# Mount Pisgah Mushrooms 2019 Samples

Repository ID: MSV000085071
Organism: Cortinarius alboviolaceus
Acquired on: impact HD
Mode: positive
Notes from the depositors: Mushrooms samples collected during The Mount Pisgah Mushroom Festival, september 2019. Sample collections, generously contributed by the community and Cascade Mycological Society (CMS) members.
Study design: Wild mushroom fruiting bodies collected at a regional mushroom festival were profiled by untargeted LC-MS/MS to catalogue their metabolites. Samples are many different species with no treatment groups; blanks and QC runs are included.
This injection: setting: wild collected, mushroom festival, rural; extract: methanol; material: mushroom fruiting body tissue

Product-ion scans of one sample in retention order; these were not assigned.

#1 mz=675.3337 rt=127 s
130.027 4
158.071 5
175.099 12
241.067 5
259.075 9
271.159 6
288.191 14
304.091 9
388.129 11
675.331 100

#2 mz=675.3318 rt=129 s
130.024 6
175.098 6
241.066 9
242.071 4
259.079 11
271.160 8
288.191 8
388.129 9
389.116 4
675.334 100

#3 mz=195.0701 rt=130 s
83.030 10
84.051 8
107.021 11
110.044 25
123.017 8
129.043 8
135.019 20
135.993 10
138.042 100
195.069 21

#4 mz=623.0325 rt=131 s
331.943 10
393.964 18
415.968 14
455.983 17
475.988 21
477.985 34
540.005 91
541.007 13
558.014 26
623.032 100

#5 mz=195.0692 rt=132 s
77.007 4
83.030 8
107.020 7
110.044 25
123.018 9
135.019 11
136.026 4
138.043 100
139.047 8
195.068 31

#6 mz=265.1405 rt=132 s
72.049 13
103.026 13
116.044 15
120.055 100
121.040 8
121.057 8
147.022 4
149.037 4
164.049 8
166.064 11

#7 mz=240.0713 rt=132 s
94.037 8
103.012 9
106.037 5
120.019 26
121.023 4
138.031 16
150.032 100
151.038 5
176.052 5
222.059 5

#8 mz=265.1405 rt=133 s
70.033 7
72.049 18
91.025 4
103.027 13
116.044 16
120.055 100
121.039 14
121.058 5
146.039 5
166.066 6

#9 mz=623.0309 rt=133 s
393.964 18
413.969 10
415.965 9
455.982 12
475.988 14
477.985 29
540.004 77
541.005 8
558.017 22
623.032 100

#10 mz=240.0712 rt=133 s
84.997 4
94.037 6
103.010 5
106.036 3
120.019 18
137.026 3
138.029 12
150.032 100
151.037 5
176.049 4

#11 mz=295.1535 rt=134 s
91.025 14
102.028 7
119.023 13
130.040 64
136.051 100
137.056 5
176.051 14
218.063 9
250.092 9
293.143 7

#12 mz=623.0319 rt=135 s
331.944 11
393.964 22
413.971 12
415.967 11
455.984 17
475.989 20
477.986 39
540.004 95
558.015 32
623.032 100
